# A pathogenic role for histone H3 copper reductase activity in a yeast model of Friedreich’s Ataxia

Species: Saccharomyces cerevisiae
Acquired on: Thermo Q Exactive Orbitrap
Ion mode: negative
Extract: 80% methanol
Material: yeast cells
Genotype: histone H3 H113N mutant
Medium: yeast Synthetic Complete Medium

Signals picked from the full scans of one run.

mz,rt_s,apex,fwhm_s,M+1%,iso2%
184.9671,1372,1.1e5,345,-,-
132.0556,1372,6.9e4,45,-,-
140.9770,1372,6.0e4,349,-,-
163.0616,1372,4.8e4,29,-,-
107.0351,1372,3.9e4,32,-,-
166.9564,1372,3.5e4,301,-,-
111.0552,1372,3.5e4,74,-,-
150.0662,1372,3.2e4,81,-,-
192.9107,1372,2.1e4,48,-,-
162.0664,1372,2.1e4,84,-,-
90.0265,1372,1.8e4,397,-,-
196.9027,1372,1.7e4,35,-,-
177.0774,1372,1.7e4,22,-,-
321.2103,1375,3.5e5,13,17,-
235.1209,1375,2.0e5,16,-,-
265.1478,1375,1.7e5,16,-,-
311.1687,1375,1.7e5,16,-,-
292.1919,1375,1.1e5,16,-,-
339.1996,1375,9.9e4,16,19,-
291.2000,1375,9.7e4,13,-,-
277.1842,1375,9.3e4,13,32,-
171.1129,1375,8.5e4,84,-,-
122.9664,1375,8.3e4,339,-,-
305.2155,1375,8.2e4,13,-,-
221.1541,1375,7.8e4,16,-,-
269.2486,1375,4.6e4,45,-,-
188.9386,1375,4.5e4,29,-,-
189.1309,1375,4.5e4,16,-,-
312.0110,1375,4.4e4,22,-,-
228.9314,1375,4.0e4,22,-,-
326.1876,1375,3.9e4,16,-,-
206.9491,1375,3.3e4,26,-,-
286.0131,1375,2.8e4,78,-,-
105.0446,1375,2.4e4,61,-,-
264.1603,1375,2.4e4,13,-,-
361.2599,1375,2.0e4,13,-,-
203.0819,1375,1.7e4,241,-,-
357.3010,1378,1.3e5,16,-,-
328.9249,1378,1.1e5,49,17,-
199.0063,1378,1.1e5,19,-,-
290.0291,1378,7.5e4,26,-,-
128.0172,1378,6.9e4,58,-,-
160.0757,1378,5.7e4,16,-,-
182.9547,1378,5.0e4,55,-,-
128.0293,1378,4.9e4,64,-,-
172.9916,1378,4.0e4,36,-,-
248.1653,1378,3.4e4,13,-,-
314.8861,1378,2.8e4,194,-,-
444.1986,1378,2.7e4,42,-,-
311.2954,1378,2.5e4,16,-,-
385.3155,1378,2.3e4,13,-,-
120.0556,1378,2.2e4,51,-,-
332.8962,1378,2.2e4,35,-,-
171.9593,1378,2.2e4,22,-,-
168.0769,1378,2.1e4,153,-,-
272.0188,1378,2.1e4,32,-,-
354.8783,1378,2.0e4,32,-,-
155.0009,1378,2.0e4,200,-,-
202.0718,1378,2.0e4,513,-,-
194.0815,1378,1.8e4,45,-,-
134.9719,1378,1.7e4,22,-,-
172.9570,1381,4.2e5,29,-,-
235.1812,1381,1.3e5,16,-,-
406.9022,1381,8.2e4,39,17,-
247.1813,1381,8.0e4,13,-,-
133.0647,1381,4.7e4,16,-,-
154.9462,1381,4.6e4,29,-,-
205.1590,1381,4.5e4,19,-,-
173.9567,1381,4.0e4,32,-,-
232.9244,1381,3.2e4,29,-,-
329.2879,1381,2.7e4,16,-,-
174.9537,1381,2.7e4,29,-,-
171.9994,1381,2.5e4,55,-,-
143.9145,1381,2.5e4,35,-,-
107.9329,1381,2.4e4,13,-,-
316.0445,1381,1.9e4,29,-,-
219.1749,1384,8.5e5,16,18,-
128.0183,1384,7.2e4,35,-,-
123.9009,1384,7.0e4,26,-,-
105.9347,1384,5.5e4,22,-,-
125.8987,1384,2.6e4,13,-,-
159.1129,1384,2.0e4,202,-,-
87.0188,1384,1.7e4,407,-,-
248.9730,1388,1.1e5,19,-,-
114.9350,1388,9.7e4,66,-,-
116.9332,1388,4.1e4,83,-,-
235.9531,1388,3.9e4,39,-,-
166.0606,1388,3.6e4,20,-,-
183.0807,1388,2.2e4,13,-,-
166.0460,1388,2.1e4,152,-,-
292.0161,1388,2.1e4,46,-,-
167.1180,1388,2.0e4,33,-,-
182.9916,1391,5.3e4,145,-,-
281.1076,1391,4.4e4,32,-,-
133.0131,1391,1.9e4,33,-,-
222.0203,1391,1.7e4,46,-,-
168.0268,1391,1.7e4,13,-,-
146.0642,1391,1.7e4,150,-,-
146.0448,1394,8.5e5,33,5,-
132.0291,1394,2.6e5,49,-,-
173.1034,1394,1.4e5,33,-,-
182.9299,1394,3.7e4,33,-,-
120.0443,1394,3.1e4,42,-,-
126.9038,1394,2.9e4,116,-,-
128.9132,1394,2.7e4,75,-,-
127.9470,1394,2.4e4,49,-,-
231.0208,1394,2.0e4,23,-,-
72.9684,1394,1.9e4,19,-,-
159.0765,1394,1.8e4,127,-,-
188.0557,1394,1.8e4,149,-,-
191.0189,1397,2.4e5,46,7,-
128.0502,1397,7.3e4,149,-,-
128.0293,1397,4.9e4,72,-,-
139.9744,1397,3.5e4,33,-,-
308.0721,1397,2.7e4,191,-,-
208.9340,1397,2.7e4,52,-,-
193.0974,1397,1.9e4,193,-,-
96.9588,1397,1.7e4,26,-,-
127.9967,1401,3.6e4,39,-,-
118.0079,1401,2.6e4,56,-,-
162.0398,1401,2.2e4,66,-,-
115.0024,1404,9.2e4,58,-,-
272.8831,1407,3.7e4,79,-,-
167.0528,1407,3.2e4,52,-,-
182.8991,1407,2.7e4,23,-,-
132.0655,1407,1.7e4,600,-,-
200.9856,1411,4.8e4,59,-,-
411.0895,1411,3.0e4,93,-,-
174.9460,1411,2.1e4,69,-,-
311.2954,1411,1.9e4,171,-,-
94.9794,1414,1.4e6,197,-,-
96.9762,1414,5.0e4,194,-,-
184.9889,1414,2.0e4,136,-,-
135.9439,1417,1.9e5,139,-,-
336.8984,1417,3.4e4,123,-,-
312.9723,1417,2.9e4,76,-,-
184.9517,1417,1.8e4,207,-,-
106.0398,1420,5.4e5,13,-,-
107.0351,1420,6.2e4,16,-,-
152.5336,1420,4.3e4,103,-,-
128.0532,1420,3.9e4,102,-,-
166.0220,1420,2.0e4,84,-,-
115.0024,1424,8.0e4,17,-,-
137.9394,1424,8.0e4,142,-,-
258.9208,1424,5.1e4,162,-,-
76.9687,1427,6.8e4,165,-,-
127.9954,1427,5.2e4,78,-,-
182.8972,1427,4.7e4,50,-,-
166.0314,1427,3.4e4,13,-,-
358.3044,1430,2.2e4,155,-,-
182.9340,1437,4.3e4,34,-,-
275.9350,1437,1.9e4,156,-,-
166.0806,1437,1.9e4,46,-,-
185.0271,1437,1.8e4,86,-,-
128.0183,1440,7.0e4,69,-,-
166.0289,1440,3.6e4,27,-,-
298.9132,1444,3.4e4,197,-,-
197.9571,1444,2.3e4,207,-,-
114.9351,1447,5.2e4,99,-,-
470.0087,1447,3.2e4,184,-,-
155.0897,1447,2.0e4,145,-,-
115.0024,1450,8.4e4,27,-,-
106.0398,1457,4.6e5,14,-,-
183.0289,1457,4.5e4,96,-,-
128.0729,1457,4.3e4,20,-,-
148.0506,1457,3.9e4,30,-,-
182.8996,1457,2.9e4,23,-,-
266.1511,1457,1.7e4,168,-,-
392.0315,1461,2.1e4,268,-,-
353.2002,1464,1.7e4,145,-,-
276.9316,1468,6.4e4,172,-,-
182.9549,1468,5.6e4,122,-,-
94.9917,1471,6.8e4,30,-,-
166.0459,1471,3.0e4,90,-,-
166.0783,1474,4.1e4,60,-,-
401.3098,1477,1.9e4,249,-,-
115.0024,1481,8.1e4,69,-,-
182.9368,1481,6.2e4,129,-,-
128.0186,1481,5.9e4,47,-,-
166.0302,1481,4.3e4,76,-,-
182.9299,1481,3.1e4,111,-,-
183.0307,1481,2.7e4,27,-,-
242.1759,1481,1.8e4,220,-,-
184.9537,1481,1.7e4,77,-,-
128.0295,1484,4.1e4,70,-,-
164.9830,1484,1.9e4,161,-,-
112.9981,1487,2.2e4,479,-,-
326.2700,1487,1.8e4,236,-,-
167.0528,1491,3.4e4,90,-,-
199.1332,1494,1.7e4,181,-,-
128.0186,1500,6.1e4,30,-,-
182.9552,1504,5.4e4,83,-,-
166.0460,1504,3.3e4,69,-,-
158.0450,1504,2.3e4,538,-,-
94.9917,1510,4.6e4,23,-,-
330.1709,1510,1.7e4,136,-,-
296.1137,1514,2.1e4,249,-,-
128.0502,1523,5.8e4,33,-,-
184.9874,1527,1.8e4,91,-,-
128.0294,1533,4.8e4,85,-,-
182.9554,1540,5.3e4,62,-,-
167.0528,1540,3.6e4,46,-,-
166.0459,1540,3.5e4,81,-,-
128.0533,1546,3.7e4,62,-,-
166.0821,1546,2.3e4,82,-,-
436.1643,1553,1.7e4,151,-,-
128.0181,1562,6.1e4,52,-,-
128.0298,1572,4.1e4,84,-,-
128.0537,1572,4.0e4,35,-,-
167.0528,1579,3.4e4,42,-,-
115.0024,1582,8.3e4,19,-,-
182.9553,1588,5.1e4,42,-,-
107.0351,1588,1.9e4,87,-,-
128.0295,1591,4.4e4,61,-,-
128.0180,1595,6.4e4,58,-,-
182.9358,1595,6.0e4,84,-,-
166.0298,1595,4.7e4,87,-,-
167.0528,1598,3.6e4,26,-,-
166.0249,1608,2.0e4,55,-,-
166.0784,1611,4.3e4,26,-,-
128.0499,1630,6.1e4,23,-,-
166.0759,1630,4.5e4,26,-,-
167.0527,1630,3.5e4,16,-,-
182.9549,1640,5.6e4,71,-,-
166.0781,1640,4.7e4,26,-,-
128.0294,1640,4.4e4,58,-,-
128.0297,1669,4.3e4,52,-,-
